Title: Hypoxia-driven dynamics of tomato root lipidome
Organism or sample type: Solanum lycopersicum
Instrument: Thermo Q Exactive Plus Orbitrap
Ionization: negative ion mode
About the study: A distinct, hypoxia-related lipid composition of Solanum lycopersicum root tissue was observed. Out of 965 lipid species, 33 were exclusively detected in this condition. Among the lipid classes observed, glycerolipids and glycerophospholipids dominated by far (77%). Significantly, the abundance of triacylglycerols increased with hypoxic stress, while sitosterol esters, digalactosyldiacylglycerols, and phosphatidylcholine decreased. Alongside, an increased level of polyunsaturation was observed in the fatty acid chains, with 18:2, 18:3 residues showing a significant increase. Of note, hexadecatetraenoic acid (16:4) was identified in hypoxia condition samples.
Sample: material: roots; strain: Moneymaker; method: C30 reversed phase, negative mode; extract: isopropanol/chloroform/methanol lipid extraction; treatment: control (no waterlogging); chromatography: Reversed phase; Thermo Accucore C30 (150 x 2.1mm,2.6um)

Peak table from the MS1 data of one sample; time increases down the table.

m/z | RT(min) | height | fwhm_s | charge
160.9782 | 16.05 | 1.2e5 | 32 | -
115.9597 | 16.05 | 8.6e4 | 37 | -
164.8944 | 16.05 | 8.3e4 | 31 | -
183.8970 | 16.05 | 8.2e4 | 27 | -
644.1804 | 16.05 | 7.8e4 | 31 | 1
826.5966 | 16.05 | 7.8e4 | 13 | 1
334.8549 | 16.05 | 7.7e4 | 11 | -
331.8286 | 16.05 | 7.6e4 | 26 | -
330.8570 | 16.05 | 6.8e4 | 11 | -
196.8538 | 16.05 | 6.1e4 | 11 | -
322.7978 | 16.05 | 5.6e4 | 16 | -
118.9228 | 16.08 | 4.7e5 | 18 | -
142.9278 | 16.08 | 4.2e5 | 32 | -
101.9323 | 16.08 | 3.8e5 | 31 | 1
134.8934 | 16.08 | 3.3e5 | 15 | -
130.9277 | 16.08 | 2.5e5 | 18 | -
112.9802 | 16.08 | 2.1e5 | 24 | -
332.8266 | 16.08 | 1.6e5 | 26 | -
160.9173 | 16.08 | 1.5e5 | 16 | -
213.9101 | 16.08 | 1.3e5 | 31 | -
160.9344 | 16.08 | 1.1e5 | 18 | -
134.9205 | 16.08 | 1.1e5 | 34 | -
101.9400 | 16.08 | 1.1e5 | 27 | -
118.9351 | 16.08 | 1.0e5 | 19 | -
201.8583 | 16.08 | 9.2e4 | 11 | -
160.9900 | 16.08 | 8.4e4 | 16 | -
158.9676 | 16.08 | 8.2e4 | 19 | -
101.9227 | 16.08 | 8.2e4 | 34 | -
256.9062 | 16.08 | 8.1e4 | 10 | -
210.9159 | 16.08 | 7.9e4 | 19 | -
119.9230 | 16.08 | 7.7e4 | 15 | -
257.9084 | 16.08 | 6.9e4 | 37 | -
673.4800 | 16.08 | 5.8e4 | 24 | -
324.7947 | 16.08 | 5.2e4 | 10 | -
114.9327 | 16.10 | 3.8e5 | 32 | -
200.8582 | 16.10 | 3.0e5 | 11 | -
131.9144 | 16.10 | 1.8e5 | 32 | -
259.9007 | 16.10 | 1.4e5 | 10 | -
199.8503 | 16.10 | 1.4e5 | 15 | -
136.8904 | 16.10 | 1.4e5 | 11 | -
156.8938 | 16.10 | 1.3e5 | 31 | -
102.9305 | 16.10 | 1.2e5 | 18 | -
184.8889 | 16.10 | 1.1e5 | 31 | -
303.8984 | 16.10 | 1.1e5 | 15 | -
583.1363 | 16.10 | 1.0e5 | 27 | 1
128.9273 | 16.10 | 9.9e4 | 16 | -
336.8558 | 16.10 | 9.6e4 | 13 | -
115.8792 | 16.10 | 8.0e4 | 13 | -
878.6277 | 16.10 | 7.4e4 | 13 | 1
115.9236 | 16.10 | 7.4e4 | 32 | -
333.8559 | 16.10 | 6.7e4 | 10 | -
158.9813 | 16.10 | 6.5e4 | 24 | -
158.9088 | 16.10 | 6.4e4 | 13 | -
204.8819 | 16.10 | 6.3e4 | 29 | -
176.9124 | 16.10 | 5.7e4 | 16 | -
770.5709 | 16.10 | 5.3e4 | 15 | 1
214.9088 | 16.10 | 5.2e4 | 16 | -
224.8798 | 16.13 | 1.6e5 | 31 | -
643.1784 | 16.13 | 1.4e5 | 31 | -
192.8896 | 16.13 | 6.9e4 | 32 | -
629.1262 | 16.13 | 5.6e4 | 11 | 1
193.0376 | 16.13 | 5.5e4 | 89 | -
251.8851 | 16.13 | 5.1e4 | 21 | -
792.5761 | 16.16 | 4.2e5 | 10 | 1
597.1886 | 16.16 | 2.9e5 | 34 | -
754.5393 | 16.16 | 1.9e5 | 10 | 1
552.2021 | 16.18 | 9.2e4 | 50 | -
742.5395 | 16.21 | 5.3e5 | 18 | -
951.6256 | 16.24 | 9.7e4 | 11 | 1
744.5465 | 16.24 | 7.1e4 | 33 | -
775.5497 | 16.24 | 6.7e4 | 13 | 1
856.6074 | 16.29 | 4.2e5 | 15 | 1
814.5591 | 16.29 | 2.5e5 | 10 | 1
870.6229 | 16.32 | 1.3e5 | 18 | 1
584.5259 | 16.32 | 1.0e5 | 12 | 1
821.4971 | 16.32 | 5.2e4 | 10 | 1
581.5264 | 16.35 | 2.0e5 | 9 | 1
649.5138 | 16.35 | 1.5e5 | 9 | 1
652.5134 | 16.35 | 9.5e4 | 10 | 1
695.5028 | 16.35 | 5.7e4 | 9 | 1
813.5741 | 16.37 | 4.1e5 | 10 | 1
989.6416 | 16.37 | 4.1e5 | 10 | 1
113.0241 | 16.37 | 1.1e5 | 8 | -
112.9882 | 16.41 | 1.6e5 | 120 | -
112.9456 | 16.43 | 1.7e5 | 20 | -
863.5656 | 16.43 | 1.1e5 | 10 | 1
825.5735 | 16.43 | 5.8e4 | 11 | 1
743.5428 | 16.46 | 2.4e5 | 12 | -
977.6419 | 16.48 | 1.3e5 | 12 | 1
623.5044 | 16.48 | 5.9e4 | 8 | -
112.9803 | 16.51 | 1.7e5 | 36 | -
340.8595 | 16.51 | 1.3e5 | 19 | -
598.1912 | 16.51 | 1.3e5 | 28 | 1
158.9672 | 16.51 | 7.2e4 | 11 | -
115.9149 | 16.51 | 6.4e4 | 22 | -
705.5120 | 16.54 | 9.3e4 | 10 | 1
839.5888 | 16.54 | 8.1e4 | 11 | 1
661.5058 | 16.54 | 8.0e4 | 6 | -
341.8573 | 16.56 | 3.8e5 | 18 | -
248.9602 | 16.56 | 2.8e5 | 19 | -
261.9141 | 16.56 | 1.7e5 | 18 | -
183.8970 | 16.56 | 1.1e5 | 19 | -
314.8606 | 16.56 | 8.1e4 | 16 | -
115.8781 | 16.56 | 5.4e4 | 30 | -
146.9224 | 16.59 | 2.9e5 | 44 | -
332.8265 | 16.59 | 2.2e5 | 19 | -
343.8521 | 16.59 | 1.4e5 | 18 | 1
331.8286 | 16.59 | 9.9e4 | 16 | -
384.2629 | 16.59 | 9.8e4 | 18 | -
210.9159 | 16.59 | 8.2e4 | 19 | -
158.9811 | 16.59 | 7.7e4 | 11 | -
779.6038 | 16.59 | 7.4e4 | 20 | 1
490.7856 | 16.59 | 6.1e4 | 15 | -
280.8983 | 16.59 | 5.4e4 | 16 | -
145.0494 | 16.62 | 3.7e5 | 19 | -
200.8582 | 16.62 | 2.8e5 | 18 | -
334.8235 | 16.62 | 8.8e4 | 18 | -
322.7976 | 16.62 | 7.4e4 | 16 | -
256.9061 | 16.62 | 7.1e4 | 16 | -
333.8247 | 16.62 | 6.3e4 | 15 | -
679.4962 | 16.62 | 6.2e4 | 8 | -
410.8428 | 16.62 | 5.5e4 | 16 | -
173.8681 | 16.62 | 5.2e4 | 15 | -
129.8780 | 16.62 | 5.1e4 | 15 | -
112.9800 | 16.64 | 1.7e5 | 15 | -
112.9977 | 16.64 | 7.9e4 | 29 | -
260.9162 | 16.64 | 6.2e4 | 21 | -
294.9502 | 16.64 | 5.7e4 | 18 | -
258.9007 | 16.67 | 5.3e5 | 16 | -
844.6072 | 16.67 | 3.3e5 | 11 | 1
112.9446 | 16.67 | 1.7e5 | 23 | -
259.9006 | 16.67 | 1.3e5 | 15 | -
201.8584 | 16.67 | 7.8e4 | 16 | -
251.8853 | 16.67 | 7.7e4 | 18 | -
112.9908 | 16.67 | 6.3e4 | 49 | -
747.4845 | 16.67 | 5.7e4 | 6 | -
814.6055 | 16.70 | 1.4e5 | 11 | 1
127.0387 | 16.70 | 1.2e5 | 76 | -
699.4974 | 16.70 | 8.9e4 | 26 | 1
303.8985 | 16.70 | 8.2e4 | 13 | -
749.5338 | 16.73 | 4.6e5 | 10 | 1
226.9780 | 16.73 | 4.0e5 | 15 | -
113.0229 | 16.73 | 2.7e5 | 34 | -
199.8504 | 16.73 | 9.3e4 | 18 | -
826.5605 | 16.75 | 6.9e4 | 11 | 1
840.6127 | 16.75 | 6.5e4 | 11 | 1
738.5072 | 16.83 | 2.7e5 | 10 | 1
106.2991 | 16.83 | 5.4e4 | 11 | -
891.4684 | 16.89 | 7.8e4 | 13 | 1
930.6596 | 16.91 | 3.8e5 | 10 | 1
521.3402 | 16.91 | 1.2e5 | 15 | 1
712.4915 | 16.91 | 1.1e5 | 11 | 1
918.6589 | 16.91 | 5.7e4 | 8 | -
112.9897 | 16.94 | 5.8e4 | 18 | -
643.1786 | 16.97 | 2.3e5 | 37 | -
112.9801 | 16.97 | 1.8e5 | 19 | -
806.5914 | 16.97 | 5.2e4 | 11 | -
597.1887 | 17.02 | 3.3e5 | 34 | -
437.2057 | 17.02 | 1.9e5 | 55 | -
158.8921 | 17.02 | 1.1e5 | 13 | -
206.9721 | 17.05 | 1.7e5 | 72 | -
965.6418 | 17.05 | 6.6e4 | 8 | -
332.8265 | 17.08 | 1.6e5 | 40 | -
248.9603 | 17.08 | 1.1e5 | 40 | -
322.7977 | 17.08 | 8.2e4 | 64 | -
251.8853 | 17.08 | 7.2e4 | 14 | -
738.5504 | 17.08 | 6.3e4 | 14 | -
225.8970 | 17.08 | 5.8e4 | 13 | -
844.6073 | 17.10 | 4.1e5 | 13 | 1
112.9976 | 17.10 | 1.0e5 | 39 | -
100.9245 | 17.13 | 5.1e5 | 24 | 1
259.9006 | 17.13 | 4.6e5 | 8 | -
201.8584 | 17.13 | 2.7e5 | 8 | -
256.9062 | 17.13 | 2.3e5 | 6 | -
134.9206 | 17.13 | 2.0e5 | 21 | -
826.5609 | 17.13 | 1.8e5 | 13 | 1
260.8990 | 17.13 | 1.5e5 | 10 | -
115.9149 | 17.13 | 1.4e5 | 14 | -
157.9000 | 17.13 | 1.4e5 | 13 | -
115.9593 | 17.13 | 1.4e5 | 11 | -
274.8958 | 17.13 | 1.1e5 | 10 | -
176.9123 | 17.13 | 1.1e5 | 8 | -
198.8637 | 17.13 | 9.9e4 | 8 | -
304.8987 | 17.13 | 9.4e4 | 6 | -
158.9810 | 17.13 | 8.9e4 | 24 | -
242.9057 | 17.13 | 8.6e4 | 8 | -
144.9162 | 17.13 | 8.2e4 | 11 | -
144.8649 | 17.13 | 7.2e4 | 13 | -
228.8533 | 17.13 | 5.8e4 | 6 | -
670.5627 | 17.13 | 5.3e4 | 13 | -
112.9810 | 17.16 | 1.4e5 | 6 | -
158.9675 | 17.16 | 1.1e5 | 23 | -
112.9803 | 17.18 | 1.8e5 | 32 | -
193.9308 | 17.18 | 5.5e4 | 13 | -
584.1389 | 17.18 | 5.4e4 | 29 | -
856.6073 | 17.21 | 3.0e5 | 11 | 1
756.5549 | 17.21 | 1.6e5 | 11 | 1
840.5757 | 17.21 | 8.1e4 | 15 | 1
832.6077 | 17.24 | 5.3e5 | 11 | 1
801.5735 | 17.26 | 2.4e5 | 10 | 1
794.5709 | 17.26 | 1.5e5 | 10 | 1
112.9883 | 17.32 | 2.0e5 | 79 | -
111.0074 | 17.32 | 7.2e4 | 88 | -
204.8820 | 17.32 | 5.7e4 | 47 | -
206.8827 | 17.34 | 1.2e5 | 42 | -
158.8921 | 17.34 | 9.9e4 | 23 | -
162.8924 | 17.37 | 2.8e5 | 26 | 1
112.9799 | 17.37 | 1.3e5 | 14 | -
203.8830 | 17.37 | 7.0e4 | 42 | -
196.8538 | 17.37 | 5.4e4 | 43 | -
113.0237 | 17.40 | 2.0e5 | 10 | -
158.9107 | 17.40 | 5.4e4 | 35 | -
200.8839 | 17.40 | 5.3e4 | 74 | -
112.9800 | 17.42 | 1.8e5 | 19 | -
858.6221 | 17.42 | 5.7e4 | 11 | 1
112.9456 | 17.45 | 1.9e5 | 37 | -
407.1687 | 17.45 | 1.1e5 | 40 | -
331.8287 | 17.45 | 7.2e4 | 14 | -
226.9781 | 17.48 | 5.1e5 | 71 | 1
827.5901 | 17.48 | 2.2e5 | 10 | 1
116.9230 | 17.48 | 6.0e4 | 8 | -
854.6283 | 17.50 | 1.5e5 | 11 | 1
763.5496 | 17.50 | 1.1e5 | 10 | -
112.9976 | 17.50 | 7.2e4 | 8 | -
113.0229 | 17.53 | 2.7e5 | 19 | -
112.9444 | 17.53 | 1.5e5 | 24 | -
334.8236 | 17.53 | 7.2e4 | 48 | -
136.8904 | 17.58 | 5.2e5 | 11 | -
417.8758 | 17.58 | 2.9e5 | 13 | -
102.9305 | 17.58 | 2.7e5 | 22 | -
157.8999 | 17.58 | 2.7e5 | 11 | -
228.9054 | 17.58 | 2.4e5 | 14 | -
115.9236 | 17.58 | 2.4e5 | 14 | -
244.8484 | 17.58 | 2.2e5 | 8 | -
242.9056 | 17.58 | 2.0e5 | 11 | -
200.8506 | 17.58 | 1.9e5 | 11 | -
115.9594 | 17.58 | 1.8e5 | 11 | -
115.8784 | 17.58 | 1.5e5 | 27 | -
135.8936 | 17.58 | 1.5e5 | 13 | -
116.9314 | 17.58 | 1.5e5 | 18 | -
115.9227 | 17.58 | 1.5e5 | 10 | -
115.9149 | 17.58 | 1.4e5 | 14 | -
228.8534 | 17.58 | 1.4e5 | 13 | -
144.9283 | 17.58 | 1.3e5 | 10 | -
116.8854 | 17.58 | 1.0e5 | 21 | -
116.9306 | 17.58 | 1.0e5 | 11 | -
144.8655 | 17.58 | 9.4e4 | 27 | -
132.8990 | 17.58 | 8.9e4 | 13 | -
159.9819 | 17.58 | 7.0e4 | 32 | -
197.8558 | 17.58 | 6.4e4 | 14 | -
145.9301 | 17.61 | 5.1e5 | 76 | -
256.9062 | 17.61 | 5.0e5 | 10 | 1
189.9203 | 17.61 | 4.7e5 | 240 | -
213.9101 | 17.61 | 4.1e5 | 24 | 1
303.8985 | 17.61 | 3.8e5 | 13 | 1
131.9144 | 17.61 | 3.0e5 | 29 | -
198.8637 | 17.61 | 2.9e5 | 10 | -
274.8958 | 17.61 | 2.8e5 | 13 | -
210.9159 | 17.61 | 2.5e5 | 24 | -
260.8990 | 17.61 | 2.3e5 | 10 | -
118.9351 | 17.61 | 2.1e5 | 48 | -
101.9227 | 17.61 | 1.8e5 | 29 | -
160.9900 | 17.61 | 1.2e5 | 32 | -
202.8567 | 17.61 | 1.1e5 | 13 | -
214.9087 | 17.61 | 1.1e5 | 21 | -
176.9123 | 17.61 | 1.1e5 | 18 | -
119.9230 | 17.61 | 1.1e5 | 32 | -
332.8551 | 17.61 | 8.3e4 | 30 | -
119.9333 | 17.61 | 6.3e4 | 35 | -
190.9204 | 17.61 | 6.2e4 | 80 | -
159.9380 | 17.61 | 5.6e4 | 6 | -
137.8906 | 17.61 | 5.4e4 | 22 | -
115.9152 | 17.64 | 1.5e5 | 13 | -
160.9344 | 17.64 | 1.4e5 | 67 | -
116.9678 | 17.64 | 1.1e5 | 11 | -
338.8576 | 17.64 | 9.8e4 | 27 | -
158.9679 | 17.64 | 9.8e4 | 40 | -
159.0385 | 17.64 | 8.7e4 | 21 | -
160.9728 | 17.66 | 4.9e5 | 238 | -
130.9277 | 17.66 | 4.7e5 | 19 | -
128.9273 | 17.66 | 2.3e5 | 18 | -
333.8559 | 17.66 | 1.5e5 | 24 | -
115.9607 | 17.66 | 1.4e5 | 13 | -
334.8546 | 17.66 | 1.3e5 | 38 | -
330.8570 | 17.66 | 1.1e5 | 32 | -
158.9812 | 17.66 | 1.1e5 | 56 | -
146.9379 | 17.66 | 9.7e4 | 34 | -
116.9683 | 17.66 | 8.7e4 | 50 | -
629.1266 | 17.66 | 6.9e4 | 30 | -
794.5705 | 17.66 | 6.5e4 | 6 | -
726.5088 | 17.66 | 5.5e4 | 6 | -
306.9064 | 17.66 | 5.2e4 | 16 | -
944.6748 | 17.69 | 1.1e5 | 10 | 1
335.8562 | 17.69 | 9.5e4 | 22 | -
798.5651 | 17.69 | 8.2e4 | 13 | 1
336.8557 | 17.72 | 2.0e5 | 42 | -
806.5919 | 17.72 | 6.1e4 | 10 | -
158.9090 | 17.74 | 8.1e4 | 58 | -
965.6419 | 17.74 | 6.5e4 | 10 | 1
158.9681 | 17.77 | 1.0e5 | 22 | -
117.9177 | 17.80 | 5.1e5 | 16 | -
324.7947 | 17.80 | 6.2e4 | 64 | -
744.5559 | 17.83 | 1.4e5 | 11 | 1
112.9977 | 17.83 | 8.4e4 | 21 | -
827.5895 | 17.88 | 2.2e5 | 10 | 1
144.9792 | 17.88 | 6.0e4 | 26 | -
552.2020 | 17.91 | 5.4e4 | 29 | -
112.9803 | 17.93 | 1.9e5 | 39 | -
158.8921 | 17.93 | 8.2e4 | 21 | -
288.8650 | 17.96 | 5.8e4 | 26 | -
551.1986 | 17.99 | 2.7e5 | 24 | -
597.1887 | 17.99 | 2.1e5 | 34 | -
112.9884 | 17.99 | 1.8e5 | 19 | -
127.0387 | 17.99 | 1.2e5 | 30 | -
112.9973 | 17.99 | 7.5e4 | 11 | -
112.9898 | 17.99 | 6.9e4 | 18 | -
858.6231 | 17.99 | 5.7e4 | 16 | 1
991.6572 | 18.01 | 1.2e5 | 11 | 1
437.2057 | 18.04 | 1.6e5 | 26 | -
722.5552 | 18.04 | 1.4e5 | 8 | 1
654.5677 | 18.04 | 1.3e5 | 11 | 1
815.5911 | 18.04 | 1.0e5 | 8 | -
113.0231 | 18.07 | 2.8e5 | 21 | -
756.5549 | 18.07 | 2.1e5 | 11 | 1
112.9805 | 18.07 | 1.7e5 | 34 | -
144.9278 | 18.07 | 5.1e4 | 22 | -
159.0395 | 18.09 | 8.6e4 | 61 | -
146.9222 | 18.15 | 2.8e5 | 82 | -
261.9141 | 18.15 | 1.7e5 | 27 | -
343.8523 | 18.15 | 1.3e5 | 10 | -
144.9586 | 18.15 | 8.3e4 | 35 | -
294.9502 | 18.15 | 6.3e4 | 6 | -
196.8782 | 18.15 | 5.4e4 | 26 | -
342.8550 | 18.17 | 3.9e5 | 38 | -
937.5338 | 18.17 | 3.6e5 | 8 | 1
341.8573 | 18.17 | 3.2e5 | 16 | -
974.6238 | 18.17 | 3.2e5 | 13 | 1
248.9602 | 18.17 | 2.5e5 | 10 | -
681.5120 | 18.17 | 2.3e5 | 10 | 1
928.6342 | 18.17 | 1.9e5 | 8 | 1
637.5052 | 18.17 | 1.3e5 | 6 | 1
340.8596 | 18.17 | 1.2e5 | 21 | -
828.5759 | 18.17 | 1.0e5 | 13 | -
115.9155 | 18.17 | 9.3e4 | 37 | -
260.9161 | 18.17 | 8.9e4 | 13 | -
170.8323 | 18.17 | 7.5e4 | 8 | -
280.8982 | 18.17 | 6.9e4 | 10 | -
692.4283 | 18.17 | 6.8e4 | 6 | -
749.5001 | 18.17 | 6.2e4 | 13 | 1
767.3805 | 18.17 | 5.9e4 | 6 | -
409.8448 | 18.17 | 5.8e4 | 10 | -
769.3812 | 18.17 | 5.6e4 | 8 | -
736.4224 | 18.17 | 5.5e4 | 10 | -
168.8352 | 18.17 | 5.4e4 | 6 | -
850.6178 | 18.17 | 5.3e4 | 16 | 1
490.7858 | 18.17 | 5.2e4 | 29 | -
212.8490 | 18.20 | 9.0e4 | 35 | -
814.6414 | 18.20 | 8.4e4 | 16 | 1
691.4246 | 18.20 | 6.8e4 | 10 | -
159.9778 | 18.23 | 5.4e5 | 240 | -
259.9007 | 18.23 | 4.0e5 | 14 | -
130.9277 | 18.23 | 3.6e5 | 50 | -
201.8584 | 18.23 | 2.3e5 | 14 | -
256.9062 | 18.23 | 2.2e5 | 13 | -
135.8936 | 18.23 | 2.2e5 | 14 | -
115.8789 | 18.23 | 1.4e5 | 16 | -
132.8990 | 18.23 | 1.3e5 | 10 | -
384.2627 | 18.23 | 1.2e5 | 19 | -
115.9405 | 18.23 | 1.2e5 | 13 | -
198.8637 | 18.23 | 1.2e5 | 14 | -
158.9095 | 18.23 | 1.0e5 | 16 | -
158.9813 | 18.23 | 9.8e4 | 42 | -
158.9681 | 18.23 | 9.8e4 | 76 | -
150.8884 | 18.23 | 7.4e4 | 14 | -
137.8906 | 18.23 | 7.0e4 | 16 | -
144.9164 | 18.23 | 6.3e4 | 37 | -
202.8567 | 18.23 | 5.6e4 | 19 | -
100.9245 | 18.25 | 4.6e5 | 29 | -
217.8534 | 18.25 | 3.2e5 | 10 | -
147.9201 | 18.25 | 2.2e5 | 326 | -
115.9152 | 18.25 | 1.4e5 | 55 | -
158.9678 | 18.25 | 1.1e5 | 48 | -
214.8588 | 18.25 | 1.0e5 | 13 | -
113.0242 | 18.25 | 9.8e4 | 8 | -
116.8862 | 18.25 | 8.4e4 | 18 | -
134.9265 | 18.25 | 8.3e4 | 11 | -
218.8522 | 18.25 | 7.3e4 | 10 | -
159.0409 | 18.25 | 6.2e4 | 35 | -
103.6320 | 18.28 | 7.3e4 | 6 | -
144.9280 | 18.28 | 6.7e4 | 13 | -
158.8920 | 18.36 | 8.4e4 | 13 | -
752.5655 | 18.36 | 5.4e4 | 11 | 1
112.9803 | 18.41 | 2.1e5 | 34 | -
115.9600 | 18.41 | 9.4e4 | 22 | -
870.6232 | 18.44 | 7.8e4 | 8 | 1
158.9110 | 18.44 | 5.5e4 | 14 | -
117.9177 | 18.47 | 4.4e5 | 10 | -
958.6904 | 18.47 | 1.0e5 | 10 | 1
322.7977 | 18.47 | 7.9e4 | 39 | -
116.9238 | 18.47 | 7.5e4 | 13 | -
